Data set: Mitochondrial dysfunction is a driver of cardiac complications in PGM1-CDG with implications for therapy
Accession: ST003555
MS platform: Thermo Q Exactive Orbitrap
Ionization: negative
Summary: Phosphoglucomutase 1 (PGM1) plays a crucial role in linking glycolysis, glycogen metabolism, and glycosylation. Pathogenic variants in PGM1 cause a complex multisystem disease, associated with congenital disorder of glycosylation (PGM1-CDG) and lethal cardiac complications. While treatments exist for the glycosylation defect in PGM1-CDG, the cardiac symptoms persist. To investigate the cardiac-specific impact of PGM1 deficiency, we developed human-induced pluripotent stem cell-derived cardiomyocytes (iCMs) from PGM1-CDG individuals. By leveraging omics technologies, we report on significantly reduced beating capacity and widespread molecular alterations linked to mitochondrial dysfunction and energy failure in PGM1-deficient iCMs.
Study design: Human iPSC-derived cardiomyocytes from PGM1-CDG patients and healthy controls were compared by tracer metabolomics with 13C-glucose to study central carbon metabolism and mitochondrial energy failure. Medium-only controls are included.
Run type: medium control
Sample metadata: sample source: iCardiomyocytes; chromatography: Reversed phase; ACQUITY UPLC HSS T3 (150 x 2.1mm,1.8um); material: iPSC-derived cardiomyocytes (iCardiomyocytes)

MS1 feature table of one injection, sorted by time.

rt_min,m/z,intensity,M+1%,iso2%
8.90,287.840,7.6e5,-,-
8.90,174.947,7.2e5,-,-
8.90,191.861,6.7e5,-,-
8.90,213.908,5.2e5,-,-
8.91,78.959,1.1e7,-,-
8.91,188.866,1.3e6,-,-
8.91,212.910,5.1e5,-,-
8.91,194.900,4.4e5,-,-
8.92,176.936,9.8e6,-,-
8.92,196.895,8.4e6,-,-
8.92,292.923,7.7e6,-,-
8.92,197.895,8.3e5,15,-
8.92,321.231,4.0e5,-,-
8.92,447.818,4.0e5,-,-
8.93,390.899,1.6e6,-,-
8.93,488.877,6.3e5,-,-
8.93,270.139,5.3e5,-,-
8.93,272.136,3.8e5,-,-
8.93,135.895,9.8e6,5,35
8.93,158.925,4.7e5,-,-
8.94,132.900,4.6e6,-,-
8.94,191.020,8.9e5,-,-
8.94,608.836,5.0e5,-,-
8.94,150.890,4.9e5,-,-
8.94,163.025,4.4e5,-,-
8.94,193.035,4.3e5,-,-
8.94,118.900,3.9e5,-,-
8.95,197.808,1.3e7,2,50
8.95,195.811,1.0e7,2,-
8.95,314.905,3.0e6,-,-
8.95,412.882,2.1e6,-,-
8.95,153.869,1.8e6,-,-
8.95,122.907,1.7e6,-,-
8.95,155.866,1.3e6,-,-
8.95,201.802,1.2e6,-,-
8.95,140.917,1.0e6,-,-
8.95,510.860,9.4e5,-,-
8.95,138.890,7.9e5,-,-
8.95,162.839,5.5e5,-,-
8.95,193.815,5.4e5,-,-
8.95,176.894,5.0e5,-,-
8.95,286.842,3.6e5,-,-
8.96,128.035,5.8e6,-,-
8.96,216.928,4.1e6,-,-
8.96,160.842,6.1e5,-,-
8.96,224.843,5.9e5,-,-
8.96,190.861,4.1e5,-,-
8.97,164.839,3.5e6,-,-
8.99,199.969,1.9e6,-,-
8.99,420.226,7.0e5,18,48
9.00,256.160,5.7e6,14,66
9.00,74.940,3.8e6,-,-
9.00,144.035,6.9e5,-,-
9.00,260.154,6.7e5,-,-
9.00,418.229,6.0e5,18,-
9.00,364.163,4.6e5,-,-
9.00,255.098,4.5e5,-,-
9.01,164.839,3.5e6,-,-
9.01,129.039,2.6e6,-,-
9.01,204.092,1.7e6,10,-
9.01,253.101,5.4e5,-,-
9.01,146.032,5.0e5,-,-
9.01,362.166,4.0e5,-,-
9.03,154.928,4.3e6,-,-
9.03,92.928,2.3e6,-,-
9.03,94.925,1.8e6,-,-
9.03,232.801,1.4e6,-,-
9.03,156.925,1.4e6,-,-
9.03,238.801,8.4e5,-,-
9.03,232.799,7.1e5,-,-
9.03,198.918,6.6e5,-,-
9.03,238.796,6.3e5,-,-
9.03,252.905,4.5e5,-,-
9.04,236.799,2.2e6,-,-
9.04,234.802,2.1e6,-,-
9.04,234.799,1.5e6,-,-
9.04,231.803,1.4e6,-,-
9.04,228.804,1.3e6,-,-
9.04,230.801,1.3e6,-,-
9.04,233.800,1.3e6,-,-
9.04,235.800,8.3e5,-,-
9.04,233.803,8.2e5,-,-
9.04,336.887,8.1e5,-,-
9.04,236.804,8.0e5,-,-
9.04,274.887,6.3e5,-,-
9.04,177.860,5.1e5,-,-
9.04,236.796,4.3e5,-,-
9.05,116.929,7.5e6,-,-
9.05,195.811,5.4e6,-,-
9.05,180.860,7.3e5,-,-
9.05,434.864,6.0e5,-,-
9.05,178.859,5.4e5,-,-
9.05,174.861,4.7e5,-,-
9.05,188.884,4.5e5,-,-
9.05,532.841,4.2e5,-,-
9.06,115.921,9.1e6,-,-
9.06,186.887,9.0e5,-,-
9.06,327.233,8.4e5,19,68
9.07,210.931,3.0e6,5,30
9.07,187.885,1.9e6,-,-
9.07,189.882,1.2e6,-,-
9.07,399.948,1.1e6,23,73
9.07,129.871,1.0e6,-,-
9.08,119.035,6.1e6,-,-
9.08,98.967,8.8e5,-,-
9.08,129.869,7.0e5,-,-
9.08,128.871,4.7e5,-,-
9.08,214.924,4.5e5,-,-
9.08,131.866,4.5e5,-,-
9.09,211.929,2.3e6,-,-
9.09,130.957,1.7e6,-,-
9.09,213.926,6.9e5,-,-
9.09,134.897,5.7e5,-,-
9.09,284.155,3.7e5,-,-
9.10,210.090,6.4e5,-,-
9.11,116.973,1.7e6,-,-
9.11,132.954,6.6e5,-,-
9.11,321.231,4.7e5,-,-
9.11,293.932,4.0e5,-,-
9.12,194.095,2.9e6,10,35
9.13,164.012,9.1e6,5,35
9.13,118.970,6.7e5,-,-
9.14,89.024,4.9e6,-,-
9.15,235.973,5.5e6,-,-
9.15,129.032,1.7e6,-,-
9.15,136.893,4.1e5,-,-
9.17,203.083,9.3e5,-,-
9.18,99.009,8.4e5,-,-
9.18,185.994,5.0e6,7,30
9.18,243.976,2.1e6,10,-
9.18,227.015,9.5e5,-,-
9.18,219.932,4.4e5,-,-
9.19,119.035,5.6e6,-,-
9.19,345.970,4.4e5,-,-
9.19,282.929,3.6e5,-,-
9.20,129.032,2.2e6,7,-
9.21,257.078,1.0e7,11,-
9.21,279.059,7.3e6,11,-
9.21,130.944,7.1e6,-,-
9.21,227.960,4.9e6,6,4
9.21,196.023,5.7e5,-,-
9.21,312.997,4.6e5,-,-
9.21,213.013,4.3e5,-,-
9.21,217.950,3.6e5,-,-
9.22,247.994,6.5e6,-,-
9.22,224.023,3.0e6,5,-
9.22,244.974,1.4e6,-,-
9.22,220.929,5.5e5,-,-
9.22,228.960,4.8e5,-,-
9.23,99.009,8.5e5,-,-
9.23,216.952,4.3e5,-,-
9.24,78.959,7.2e6,-,-
9.24,391.208,4.6e5,-,-
9.24,240.049,4.1e5,-,-
9.25,134.895,6.8e6,-,-
9.25,245.971,8.2e5,-,-
9.25,150.017,5.1e5,-,-
9.25,248.997,3.7e5,-,-
9.26,254.064,1.1e6,-,-
9.28,226.033,3.6e5,-,-
9.29,326.976,4.2e5,-,-
9.30,103.040,1.3e7,-,-
9.30,238.033,1.8e6,-,-
9.31,201.017,3.9e5,-,-
9.33,87.009,1.2e7,-,-
9.33,292.041,9.3e5,-,-
9.36,128.037,4.5e6,-,-
9.37,103.040,1.3e7,-,-
9.38,119.035,6.8e6,-,-
9.38,116.931,3.6e5,-,-
9.41,213.908,1.6e6,-,-
9.41,174.947,1.0e6,-,-
9.41,132.030,6.1e5,-,-
9.41,184.986,5.8e5,-,-
9.41,96.968,3.8e5,-,-
9.41,99.009,1.1e6,-,-
9.42,236.971,5.2e6,7,-
9.42,212.910,1.0e6,-,-
9.42,214.906,3.9e5,-,-
9.43,234.976,1.3e7,-,-
9.43,295.911,4.6e5,-,-
9.44,280.168,1.2e6,-,-
9.44,156.991,1.2e6,-,-
9.46,146.046,2.6e6,-,-
9.46,208.950,1.4e6,-,-
9.47,100.004,6.3e5,-,-
9.49,318.973,5.1e5,-,-
9.50,178.973,8.0e6,-,-
9.50,317.976,2.0e6,-,-
9.50,201.025,2.0e6,6,-
9.50,316.978,1.4e6,-,-
9.50,271.940,1.0e6,-,-
9.51,235.973,8.2e6,-,-
9.51,217.003,2.5e6,-,-
9.51,240.871,1.6e6,-,-
9.51,260.975,1.2e6,-,-
9.51,102.056,3.8e5,-,-
9.52,173.046,6.7e5,-,-
9.53,103.040,1.1e7,-,-
9.53,238.969,7.5e5,-,-
